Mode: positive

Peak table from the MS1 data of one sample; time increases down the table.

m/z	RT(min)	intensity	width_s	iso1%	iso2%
399.323	16.52	1.4e1	5	-	-
744.770	16.52	1.2e1	6	-	-
594.616	16.52	4.4e1	4	-	-
648.652	16.52	4.2e1	5	-	-
136.027	16.52	1.7e1	5	-	-
441.341	16.52	9.1e0	4	-	-
182.194	16.53	2.3e1	4	-	-
927.267	16.53	1.5e1	9	-	-
766.720	16.53	5.1e0	5	-	-
142.994	16.54	8.9e0	6	-	-
581.591	16.55	3.4e1	6	-	-
644.600	16.55	3.0e1	5	-	-
704.714	16.55	2.3e1	7	-	-
124.093	16.55	1.1e1	3	-	-
537.528	16.56	2.7e1	5	-	-
603.575	16.56	2.6e1	3	-	-
575.546	16.56	2.2e1	8	-	-
100.513	16.56	1.9e1	7	-	-
483.479	16.56	1.2e1	5	-	-
552.559	16.57	4.6e1	9	-	-
658.630	16.57	2.7e1	4	-	-
508.492	16.57	2.3e1	8	48	-
566.574	16.57	4.5e1	9	-	-
182.199	16.57	3.3e1	4	-	-
588.550	16.57	3.1e1	5	-	-
103.961	16.57	2.9e1	15	-	-
681.654	16.57	1.3e1	4	-	-
129.992	16.57	1.0e1	6	-	-
605.581	16.58	4.3e1	2	-	-
624.659	16.58	2.8e1	6	-	-
706.714	16.58	2.4e1	11	-	-
217.116	16.58	1.8e1	5	-	-
507.491	16.58	1.1e1	6	-	-
580.583	16.59	4.6e1	4	-	-
618.594	16.59	3.4e1	3	-	-
674.667	16.59	2.9e1	5	-	-
549.532	16.59	2.3e1	6	-	-
139.994	16.59	2.0e1	7	-	-
698.670	16.59	1.5e1	4	-	-
623.534	16.59	1.2e1	4	-	-
631.598	16.60	2.6e1	4	-	-
406.345	16.60	2.1e1	7	-	-
572.509	16.60	1.8e1	7	-	-
520.493	16.60	1.6e1	7	-	-
719.695	16.60	1.2e1	5	-	-
568.586	16.61	3.7e1	8	-	-
579.573	16.61	3.5e1	10	-	-
617.581	16.61	2.5e1	4	-	-
656.633	16.61	1.8e1	5	-	-
530.472	16.61	1.3e1	4	-	-
250.188	16.61	1.2e1	7	-	-
102.076	16.61	1.2e1	4	-	-
712.708	16.61	1.2e1	3	-	-
512.523	16.62	1.9e1	4	-	-
547.506	16.62	1.9e1	7	-	-
593.590	16.63	3.9e1	7	-	-
651.662	16.63	1.9e1	6	-	-
663.482	16.63	1.3e1	5	-	-
694.705	16.63	2.3e1	4	-	-
649.653	16.63	1.8e1	7	-	-
481.435	16.63	1.2e1	4	-	-
630.601	16.64	3.0e1	5	-	-
551.539	16.64	2.3e1	5	-	-
601.551	16.64	1.9e1	4	-	-
422.346	16.64	1.6e1	6	-	-
725.694	16.64	9.8e0	4	-	-
449.379	16.64	8.1e0	6	-	-
634.631	16.65	4.2e1	5	-	-
146.988	16.65	4.2e1	12	-	-
569.591	16.65	2.9e1	5	-	-
437.359	16.65	2.3e1	3	-	-
581.594	16.65	2.2e1	4	-	-
620.626	16.66	3.9e1	6	-	-
686.687	16.66	1.4e1	5	-	-
606.601	16.67	4.5e1	4	-	-
633.629	16.67	2.6e1	10	-	-
575.528	16.67	1.9e1	4	-	-
670.629	16.67	1.8e1	4	-	-
656.613	16.67	1.7e1	4	-	-
558.518	16.67	1.4e1	3	-	-
574.556	16.68	2.6e1	4	-	-
372.320	16.68	1.5e1	3	-	-
628.575	16.68	2.2e1	8	-	-
601.561	16.68	1.6e1	3	-	-
129.997	16.68	1.3e1	8	-	-
274.173	16.68	8.1e0	3	-	-
660.667	16.69	3.4e1	3	-	-
607.596	16.69	2.8e1	4	-	-
102.093	16.69	2.2e1	5	-	-
563.546	16.69	2.1e1	5	-	-
637.652	16.69	1.9e1	4	-	-
589.561	16.69	1.9e1	2	-	-
713.668	16.69	9.9e0	4	-	-
566.579	16.70	4.2e1	5	-	-
182.198	16.70	3.2e1	6	-	-
588.559	16.70	3.0e1	8	-	-
524.523	16.70	2.7e1	5	-	-
565.548	16.70	2.5e1	5	-	-
657.636	16.70	2.0e1	5	-	-
124.087	16.70	9.5e0	4	-	-
171.157	16.70	9.1e0	4	-	-
573.519	16.71	2.7e1	4	-	-
702.703	16.71	2.0e1	8	-	-
523.510	16.71	1.9e1	6	-	-
595.610	16.72	2.8e1	4	-	-
686.655	16.72	1.8e1	4	-	-
556.597	16.72	1.3e1	7	-	-
170.105	16.72	1.1e1	4	-	-
620.613	16.73	4.6e1	5	-	-
604.590	16.73	4.5e1	10	-	-
103.962	16.73	2.6e1	5	-	-
508.499	16.73	2.2e1	4	-	-
603.566	16.73	2.2e1	4	-	-
664.690	16.73	3.5e1	3	-	-
526.543	16.73	2.8e1	6	-	-
549.529	16.73	1.9e1	5	-	-
136.032	16.73	1.2e1	4	-	-
167.037	16.73	1.1e1	3	-	-
124.099	16.73	1.0e1	4	-	-
427.296	16.73	7.1e0	4	-	-
406.344	16.74	2.5e1	6	-	-
553.547	16.74	2.5e1	5	-	-
569.592	16.74	1.9e1	4	-	-
737.689	16.74	8.1e0	3	-	-
606.616	16.75	3.9e1	6	-	-
623.643	16.76	3.9e1	5	-	-
618.601	16.77	4.6e1	13	-	-
650.661	16.77	3.8e1	10	-	-
562.554	16.77	3.0e1	6	-	-
676.682	16.77	3.0e1	6	-	-
642.604	16.77	2.3e1	8	-	-
559.513	16.77	2.0e1	3	-	-
716.685	16.77	1.9e1	6	56	-
359.252	16.77	1.2e1	5	-	-
499.506	16.77	5.1e0	5	-	-
638.651	16.78	3.8e1	5	-	-
565.560	16.78	3.1e1	3	-	-
615.555	16.78	2.6e1	5	-	-
510.517	16.78	2.1e1	9	-	-
561.519	16.78	2.0e1	2	-	-
655.613	16.78	2.0e1	4	-	-
622.624	16.79	4.1e1	4	-	-
644.631	16.79	3.1e1	8	-	-
563.553	16.79	2.7e1	8	-	-
572.522	16.79	1.9e1	7	-	-
689.668	16.79	1.5e1	4	-	-
143.960	16.79	1.1e1	5	-	-
725.656	16.79	8.1e0	5	-	-
536.523	16.79	3.1e1	5	-	-
664.685	16.79	2.9e1	6	-	-
601.555	16.79	2.2e1	4	-	-
508.485	16.79	1.9e1	4	-	-
657.620	16.79	1.3e1	4	-	-
136.027	16.79	1.0e1	7	-	-
756.750	16.79	6.1e0	4	-	-
100.518	16.79	5.1e0	5	-	-
636.654	16.80	3.8e1	7	-	-
554.578	16.80	3.1e1	5	-	-
685.633	16.80	1.4e1	5	-	-
489.431	16.80	8.1e0	4	-	-
607.604	16.81	4.0e1	6	-	-
683.625	16.81	8.1e0	3	-	-
568.576	16.82	4.2e1	4	-	-
632.616	16.82	4.0e1	13	-	-
548.524	16.82	3.0e1	9	-	-
129.992	16.82	1.7e1	10	-	-
147.940	16.82	9.9e0	5	-	-
527.439	16.82	5.1e0	3	-	-
673.641	16.83	2.0e1	5	-	-
229.147	16.83	1.7e1	13	-	-
555.463	16.83	1.2e1	3	-	-
478.432	16.83	8.1e0	5	-	-
582.604	16.84	4.2e1	6	-	-
587.543	16.84	2.3e1	8	-	-
491.429	16.84	6.1e0	4	-	-
630.614	16.84	3.4e1	5	-	-
538.548	16.84	3.3e1	5	-	-
577.549	16.84	3.1e1	13	-	-
619.604	16.84	2.9e1	4	-	-
659.625	16.84	2.7e1	3	-	-
512.531	16.84	2.3e1	6	-	-
510.531	16.84	2.0e1	4	-	-
745.743	16.84	1.1e1	4	-	-
158.971	16.84	9.9e0	7	-	-
646.637	16.85	3.6e1	8	-	-
635.636	16.85	3.1e1	6	-	-
563.541	16.85	2.2e1	4	-	-
684.650	16.85	2.2e1	4	-	-
738.683	16.85	1.1e1	5	-	-
407.342	16.85	9.1e0	4	-	-
590.578	16.86	3.8e1	8	-	-
662.669	16.86	3.5e1	12	-	-
577.559	16.86	3.4e1	4	-	-
602.565	16.86	3.2e1	6	-	-
704.698	16.86	2.3e1	6	-	-
535.511	16.86	2.1e1	8	-	-
149.031	16.86	1.9e1	4	-	-
597.632	16.86	1.8e1	4	-	-
724.684	16.86	1.5e1	2	-	-
513.520	16.86	9.1e0	4	-	-
